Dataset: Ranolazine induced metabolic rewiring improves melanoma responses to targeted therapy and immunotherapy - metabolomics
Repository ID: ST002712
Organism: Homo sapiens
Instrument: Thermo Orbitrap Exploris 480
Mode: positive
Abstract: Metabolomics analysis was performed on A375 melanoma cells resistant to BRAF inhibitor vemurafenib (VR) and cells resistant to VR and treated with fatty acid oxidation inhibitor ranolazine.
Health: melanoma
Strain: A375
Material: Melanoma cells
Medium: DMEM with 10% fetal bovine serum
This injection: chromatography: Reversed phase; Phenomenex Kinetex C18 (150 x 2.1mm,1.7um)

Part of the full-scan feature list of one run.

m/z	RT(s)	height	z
100.510	1	2.1e6	-
141.959	1	1.3e7	-
182.985	1	1.2e7	-
154.990	1	3.6e6	1
112.528	1	2.9e6	-
159.969	1	2.8e6	1
90.507	2	2.6e6	-
287.889	2	2.2e6	1
89.008	2	1.0e6	-
89.507	2	3.7e7	-
111.020	2	3.3e6	-
99.014	2	2.7e6	-
77.999	2	2.5e6	-
88.509	2	2.1e6	-
118.528	2	2.0e6	-
87.004	2	1.8e6	-
98.014	2	1.1e6	-
131.974	2	1.1e6	-
98.512	2	3.7e7	1
97.515	2	2.3e6	1
90.007	2	9.0e5	-
89.507	2	3.6e7	-
110.020	2	1.1e7	-
110.020	3	7.6e6	-
154.990	3	3.4e6	-
98.512	4	2.5e7	-
89.507	4	2.3e7	-
99.512	4	3.0e6	-
98.512	5	2.3e7	-
111.020	5	1.9e6	-
113.964	5	5.5e6	-
172.133	5	1.9e6	-
89.507	6	1.6e7	-
99.512	6	2.2e6	-
90.526	9	2.1e6	-
81.521	9	1.7e6	-
89.507	12	5.6e6	-
89.507	16	4.0e6	-
98.512	17	4.0e6	-
89.507	22	3.3e6	-
158.961	24	1.4e6	1
81.521	25	1.7e6	-
90.526	26	2.1e6	-
159.113	26	1.4e6	-
90.526	27	2.2e6	-
81.521	30	1.8e6	-
158.961	30	1.4e6	-
89.507	31	2.5e6	-
98.512	32	2.6e6	-
89.507	32	2.4e6	-
90.526	33	2.3e6	-
89.507	34	2.5e6	-
73.532	34	1.7e6	-
94.045	36	4.0e6	-
151.035	36	2.4e6	1
83.536	36	1.9e6	-
83.038	36	1.6e6	-
71.029	36	1.2e6	-
74.531	36	1.1e6	-
96.553	36	1.0e6	-
82.537	36	1.2e7	1
73.532	36	6.4e6	1
158.964	36	1.3e6	-
272.944	37	1.6e6	1
146.165	37	1.5e6	-
204.957	37	9.8e5	1
90.977	38	3.3e7	-
804.845	38	4.6e6	1
600.883	38	3.8e6	1
872.832	38	3.2e6	1
940.820	38	2.2e6	1
974.814	38	2.2e6	-
203.223	38	1.9e6	1
880.819	38	1.4e6	1
669.372	38	1.4e6	-
771.353	38	1.4e6	2
805.346	38	1.4e6	1
914.813	38	1.3e6	1
635.378	38	1.1e6	-
873.334	38	1.0e6	-
907.327	38	9.2e5	2
226.951	38	1.0e8	1
430.914	38	2.6e7	1
362.926	38	2.6e7	1
702.864	38	2.0e7	1
634.876	38	1.9e7	1
498.901	38	1.8e7	1
566.889	38	1.7e7	1
770.851	38	1.4e7	1
294.939	38	1.2e7	1
838.838	38	1.1e7	1
906.826	38	6.8e6	1
668.870	38	6.8e6	-
736.857	38	5.8e6	1
378.900	38	2.8e6	-
446.888	38	2.7e6	-
710.851	38	2.3e6	1
744.845	38	2.2e6	1
778.838	38	2.2e6	1
846.825	38	2.0e6	1
676.857	38	2.0e6	1
812.832	38	1.9e6	1
175.119	38	1.7e6	-
737.359	38	1.7e6	2
650.850	38	1.6e6	1
718.838	38	1.5e6	1
703.365	38	1.5e6	2
582.863	38	1.5e6	1
642.863	38	1.5e6	1
786.825	38	1.5e6	1
839.340	38	1.1e6	2
854.812	38	1.0e6	1
948.807	38	1.0e6	1
70.542	38	1.0e6	-
158.964	38	2.4e7	1
425.215	38	9.3e6	1
242.925	38	7.7e6	1
514.875	38	2.0e6	1
310.913	38	1.9e6	-
180.099	38	1.4e6	-
365.193	38	1.2e6	1
441.188	38	1.0e6	1
174.938	38	9.8e5	-
90.977	39	3.7e7	1
232.917	39	7.6e6	-
300.905	39	6.9e6	-
436.880	39	5.7e6	-
504.867	39	4.9e6	-
322.887	39	4.7e6	-
368.892	39	3.8e6	-
254.899	39	3.1e6	-
194.115	39	2.8e6	1
164.930	39	1.6e7	-
352.898	39	7.2e6	-
420.885	39	6.9e6	-
692.835	39	1.8e6	-
219.083	39	1.6e6	-
197.101	39	9.1e5	-
216.923	39	3.0e7	-
218.920	39	9.6e6	-
232.897	39	3.2e6	-
290.876	39	2.1e6	-
148.935	39	1.8e6	-
244.871	39	1.2e6	-
206.894	39	9.0e6	-
208.891	39	5.6e6	-
264.852	39	4.2e6	-
266.850	39	3.6e6	-
96.922	39	3.4e6	-
324.808	39	2.9e6	-
382.767	39	2.5e6	-
322.811	39	2.1e6	-
206.055	39	1.8e6	-
440.725	39	1.7e6	-
384.764	39	1.7e6	-
188.176	39	1.7e6	-
326.805	39	1.4e6	-
222.868	39	1.3e6	-
442.722	39	1.2e6	-
302.829	39	1.2e6	-
224.865	39	9.2e5	-
80.948	40	2.3e7	-
256.821	40	8.4e6	-
82.945	40	8.1e6	-
104.107	40	7.8e6	-
222.889	40	6.9e6	-
254.824	40	6.4e6	-
265.112	40	5.6e6	-
280.847	40	4.9e6	-
314.779	40	4.6e6	-
372.738	40	3.9e6	-
258.818	40	3.8e6	-
196.865	40	3.5e6	-
138.906	40	3.5e6	-
198.862	40	3.4e6	-
316.776	40	3.3e6	-
430.697	40	3.2e6	-
432.694	40	3.0e6	-
374.735	40	3.0e6	-
282.844	40	2.9e6	-
312.782	40	2.8e6	-
338.806	40	2.8e6	-
340.803	40	2.7e6	-
456.720	40	2.4e6	-
180.904	40	2.3e6	-
398.761	40	2.3e6	-
140.904	40	2.3e6	-
370.741	40	2.2e6	-
490.652	40	2.1e6	-
224.886	40	1.9e6	-
396.764	40	1.9e6	-
488.655	40	1.8e6	-
428.699	40	1.5e6	-
434.691	40	1.5e6	-
514.679	40	1.5e6	-
492.649	40	1.4e6	-
454.723	40	1.4e6	-
548.611	40	1.4e6	-
458.717	40	1.4e6	-
376.732	40	1.3e6	-
